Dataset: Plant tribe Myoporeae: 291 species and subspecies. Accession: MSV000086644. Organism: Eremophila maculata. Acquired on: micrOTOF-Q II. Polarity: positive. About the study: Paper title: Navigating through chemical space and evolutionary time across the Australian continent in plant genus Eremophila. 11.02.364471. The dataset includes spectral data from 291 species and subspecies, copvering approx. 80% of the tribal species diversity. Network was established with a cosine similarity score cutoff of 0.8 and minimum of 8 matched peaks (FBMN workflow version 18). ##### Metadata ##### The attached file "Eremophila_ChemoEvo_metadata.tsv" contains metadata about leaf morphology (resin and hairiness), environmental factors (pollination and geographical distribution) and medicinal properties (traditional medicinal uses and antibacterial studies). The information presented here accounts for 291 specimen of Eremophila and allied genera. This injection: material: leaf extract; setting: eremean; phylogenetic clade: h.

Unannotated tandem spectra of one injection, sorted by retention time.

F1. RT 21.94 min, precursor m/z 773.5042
+++ (above 25% of base peak): m/z 335.2578, 611.4689, 612.4759
++ (5-25%): m/z 133.1054, 231.2108, 259.2144, 333.2434, 333.2785, 336.2609, 337.2748, 541.3961, 593.4700, 609.4579, 613.4879, 755.4843, 756.5262
+ (below 5%): m/z 351.2483, 755.5718

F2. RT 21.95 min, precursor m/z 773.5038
+++ (above 25% of base peak): m/z 259.2024, 335.2539, 611.4632, 612.4567
++ (5-25%): m/z 109.1060, 260.2134, 333.2545, 336.2533, 593.4240, 593.4740, 594.4495, 613.4517, 614.5185, 719.4763, 720.4896, 738.4698, 755.4651, 773.5126

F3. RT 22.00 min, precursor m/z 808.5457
+++ (above 25% of base peak): m/z 335.2608, 611.4680, 612.4899
++ (5-25%): m/z 121.1096, 149.1348, 241.1958, 259.2016, 261.2244, 333.2438, 333.2895, 336.2540, 337.2723, 338.3342, 541.4062, 593.4615, 613.4784, 637.4059, 738.5008

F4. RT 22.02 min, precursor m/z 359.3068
+++ (above 25% of base peak): m/z 71.0857, 81.0703, 83.0856, 85.1015, 95.0861, 97.1006, 109.1028, 267.2666
++ (5-25%): m/z 67.0552, 69.0697, 96.0902, 99.1158, 111.1157, 123.1185, 137.1323, 268.2703, 285.2765, 341.3059

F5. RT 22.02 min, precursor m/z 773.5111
+++ (above 25% of base peak): m/z 611.4677, 612.4701
++ (5-25%): m/z 147.1179, 241.1901, 259.2068, 333.2441, 335.2567, 593.4556, 613.4639, 613.5023
+ (below 5%): m/z 119.0839, 121.1019, 260.2162, 261.2283, 336.2640, 701.4929, 755.5143, 756.5185

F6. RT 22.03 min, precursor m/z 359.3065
+++ (above 25% of base peak): m/z 71.0854, 81.0693, 83.0854, 85.1014, 95.0859, 97.1016, 109.1012, 123.1183
++ (5-25%): m/z 67.0542, 69.0701, 99.1172, 111.1148, 113.1346, 127.1500, 137.1383, 267.2637, 285.2792, 341.3126

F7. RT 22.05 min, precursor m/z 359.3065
+++ (above 25% of base peak): m/z 71.0863, 81.0708, 83.0854, 85.1011, 95.0859, 97.1030, 109.1027, 123.1176, 341.3087
++ (5-25%): m/z 67.0582, 69.0699, 96.0915, 99.1158, 111.1169, 113.1325, 137.1321, 267.2724, 268.2689

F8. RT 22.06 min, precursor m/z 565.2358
+++ (above 25% of base peak): m/z 188.1389, 430.2252, 492.2203, 493.2529, 503.2681, 504.2377, 521.2554

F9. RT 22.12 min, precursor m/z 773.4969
+++ (above 25% of base peak): m/z 611.4660, 612.4667
++ (5-25%): m/z 161.1299, 259.2055, 333.2411, 334.2466, 335.2528, 336.2646, 593.4548, 613.4633, 755.4985
+ (below 5%): m/z 95.0837, 109.1008, 241.1931, 242.2282, 609.4313, 719.4797, 756.5121

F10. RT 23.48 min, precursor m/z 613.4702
+++ (above 25% of base peak): m/z 335.2592, 613.4788
++ (5-25%): m/z 109.0947, 123.1162, 135.1221, 261.2216, 333.2484, 337.2717, 355.3101, 503.3504, 521.4269, 595.4742
+ (below 5%): m/z 241.1955, 259.2029, 273.2263, 336.2617, 475.3521, 529.3828

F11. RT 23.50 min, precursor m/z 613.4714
+++ (above 25% of base peak): m/z 613.4794
++ (5-25%): m/z 95.0863, 109.1040, 121.0997, 131.0827, 163.1465, 241.1965, 247.2499, 259.2085, 261.2216, 333.2398, 335.2564, 337.2754, 429.3436, 595.4592, 595.5591, 596.4821
+ (below 5%): m/z 145.1030

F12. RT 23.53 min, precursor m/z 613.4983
+++ (above 25% of base peak): m/z 81.0712, 95.0861, 105.0648, 109.1017, 133.1039, 135.1179, 149.1338, 157.1186, 161.1292, 259.1985, 261.2144, 333.2434, 335.2622, 336.2637, 337.2753, 489.3527, 595.4693, 596.4734
